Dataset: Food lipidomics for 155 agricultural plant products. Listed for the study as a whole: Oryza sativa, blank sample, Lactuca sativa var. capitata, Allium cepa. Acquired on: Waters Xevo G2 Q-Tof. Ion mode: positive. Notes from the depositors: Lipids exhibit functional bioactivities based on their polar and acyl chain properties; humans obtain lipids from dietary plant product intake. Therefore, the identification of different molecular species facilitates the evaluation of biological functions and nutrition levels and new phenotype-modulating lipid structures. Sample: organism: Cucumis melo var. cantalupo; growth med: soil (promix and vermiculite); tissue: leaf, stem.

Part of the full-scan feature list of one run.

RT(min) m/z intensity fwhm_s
9.46 713.495 5.4e2 1
9.46 693.440 4.3e2 6
9.46 537.439 7.8e2 3
9.46 860.811 7.1e2 2
9.46 844.793 7.1e2 4
9.46 945.863 5.8e2 3
9.46 727.725 4.6e2 3
9.46 338.346 3.4e2 3
9.46 1347.275 3.3e2 2
9.47 838.778 5.2e2 2
9.47 1007.898 4.4e2 2
9.47 411.393 3.9e2 5
9.47 683.656 3.6e2 3
9.47 947.877 4.9e2 5
9.47 726.680 3.8e2 3
9.47 757.566 3.3e2 5
9.48 156.138 6.0e2 2
9.48 695.441 5.6e2 2
9.48 919.638 4.0e2 4
9.48 671.458 3.9e2 2
9.48 866.798 3.3e2 3
9.48 871.808 9.1e2 4
9.48 981.891 6.8e2 2
9.48 423.404 6.5e2 2
9.48 1006.884 5.7e2 6
9.48 171.152 4.4e2 3
9.48 756.549 4.4e2 5
9.48 867.826 3.7e2 3
9.48 866.842 6.6e2 2
9.48 395.357 3.5e2 6
9.49 930.842 1.1e3 2
9.49 870.808 3.4e2 3
9.49 741.713 1.1e3 4
9.49 872.804 8.6e2 3
9.49 682.649 5.9e2 2
9.49 873.588 4.3e2 3
9.50 190.954 1.3e3 2
9.50 931.831 7.5e2 2
9.50 982.869 6.3e2 2
9.50 199.170 4.3e2 14
9.50 137.108 5.0e2 3
9.51 866.809 1.1e3 2
9.51 832.772 1.0e3 4
9.51 690.503 6.8e2 4
9.51 151.119 4.6e2 4
9.51 688.506 4.3e2 2
9.51 129.111 3.4e2 2
9.51 190.957 1.0e3 5
9.51 726.704 5.9e2 1
9.51 338.342 3.8e2 2
9.51 1034.898 3.6e2 2
9.51 716.509 3.4e2 2
9.51 167.027 3.3e2 3
9.52 688.516 6.1e2 1
9.52 918.835 3.3e2 3
9.52 147.929 9.1e2 3
9.52 909.808 7.0e2 4
9.52 690.515 6.3e2 4
9.52 778.554 4.0e2 3
9.52 895.545 3.7e2 4
9.52 873.572 3.4e2 4
9.52 981.854 1.4e3 5
9.52 930.856 7.1e2 1
9.52 125.107 6.2e2 13
9.52 909.848 4.7e2 3
9.53 861.819 8.0e2 2
9.53 980.890 7.6e2 2
9.53 428.376 6.4e2 2
9.53 392.289 5.2e2 6
9.53 170.154 3.5e2 4
9.53 207.157 6.0e2 5
9.54 128.110 1.1e3 4
9.54 688.491 8.1e2 3
9.54 908.806 8.0e2 3
9.54 151.121 5.3e2 1
9.54 740.724 4.0e2 2
9.55 818.785 4.3e2 3
9.55 892.844 3.9e2 3
9.55 1034.879 3.4e2 3
9.55 872.572 1.1e3 9
9.55 980.834 7.8e2 2
9.55 846.804 6.5e2 5
9.55 171.148 5.9e2 4
9.55 537.437 5.3e2 4
9.55 392.283 5.0e2 4
9.55 930.871 4.0e2 3
9.55 888.813 3.4e2 2
9.56 818.756 7.4e2 3
9.56 427.380 6.3e2 3
9.56 1426.374 5.8e2 5
9.56 1424.386 4.1e2 4
9.56 562.530 3.7e2 3
9.56 338.341 3.5e2 4
9.56 889.819 3.3e2 3
9.57 301.216 5.5e2 5
9.57 909.826 4.5e2 4
9.57 778.530 4.0e2 3
9.57 199.171 6.1e2 3
9.57 951.859 5.0e2 2
9.57 907.655 3.6e2 2
9.58 688.477 1.1e3 4
9.58 1427.408 6.0e2 3
9.58 688.506 5.8e2 3
9.58 823.728 4.4e2 3
9.58 712.487 1.0e3 5
9.58 1006.876 5.0e2 2
9.58 968.876 3.8e2 2
9.58 830.759 3.4e2 1
9.58 992.814 6.3e2 2
9.58 392.294 5.2e2 1
9.58 782.573 3.3e2 5
9.58 693.439 3.3e2 2
9.58 892.827 3.3e2 7
9.59 111.093 9.6e2 6
9.59 537.441 6.0e2 2
9.59 861.818 5.9e2 2
9.59 1007.856 3.5e2 5
9.59 931.840 6.9e2 3
9.59 279.157 5.0e2 3
9.59 713.491 3.6e2 4
9.59 450.350 3.4e2 3
9.60 171.149 6.3e2 3
9.60 909.674 4.6e2 1
9.60 251.184 4.0e2 2
9.60 969.856 4.0e2 2
9.60 861.793 3.6e2 2
9.60 156.141 3.3e2 8
9.61 894.558 6.1e2 4
9.61 710.468 4.2e2 4
9.61 392.283 5.3e2 2
9.62 931.854 1.3e3 3
9.62 818.776 6.1e2 2
9.62 693.449 4.1e2 2
9.62 664.677 4.8e2 4
9.62 149.023 9.6e2 9
9.62 792.555 7.5e2 1
9.62 971.866 5.0e2 2
9.63 170.130 1.3e3 15
9.63 758.555 5.4e2 3
9.63 387.399 4.4e2 3
9.63 972.914 3.5e2 3
9.63 688.486 8.7e2 3
9.63 893.533 8.0e2 15
9.63 1366.421 5.9e2 2
9.63 972.885 4.8e2 3
9.63 932.861 4.7e2 4
9.63 573.487 3.2e2 5
9.64 1020.881 1.1e3 2
9.64 386.395 9.8e2 5
9.64 665.704 3.8e2 3
9.64 1427.377 3.6e2 2
9.64 714.495 6.1e2 3
9.64 958.862 5.2e2 4
9.64 1007.908 4.0e2 2
9.64 695.453 4.0e2 2
9.65 932.841 5.3e2 2
9.65 780.541 5.0e2 2
9.65 198.164 3.7e2 2
9.65 338.344 3.5e2 2
9.65 546.517 3.4e2 2
9.66 128.108 1.3e3 12
9.66 129.104 5.1e2 3
9.66 142.126 4.7e2 4
9.66 956.864 1.6e3 3
9.66 147.937 9.0e2 1
9.66 758.570 4.6e2 5
9.66 207.163 4.6e2 2
9.66 892.526 3.6e2 3
9.66 850.790 3.5e2 1
9.66 392.287 9.7e2 5
9.66 690.507 8.4e2 6
9.66 427.373 7.2e2 3
9.66 1008.900 4.3e2 4
9.67 871.574 1.1e3 14
9.67 142.123 6.2e2 10
9.67 125.107 5.2e2 1
9.67 894.529 9.4e2 2
9.68 693.441 6.8e2 3
9.68 537.432 5.0e2 4
9.68 149.018 5.1e2 1
9.68 716.520 4.5e2 5
9.68 537.445 3.7e2 3
9.69 1047.916 6.2e2 2
9.69 998.893 5.0e2 4
9.69 199.165 3.7e2 4
9.69 956.862 1.2e3 2
9.69 688.484 1.1e3 5
9.69 155.117 8.0e2 3
9.69 536.422 7.5e2 2
9.69 856.805 6.8e2 4
9.69 1007.894 6.2e2 2
9.69 450.358 4.1e2 10
9.69 784.565 3.9e2 2
9.69 695.460 3.8e2 1
9.70 114.092 9.1e2 9
9.70 688.498 8.9e2 7
9.70 190.955 5.7e2 4
9.70 858.818 6.8e2 4
9.70 921.856 5.1e2 4
9.70 301.219 4.5e2 4
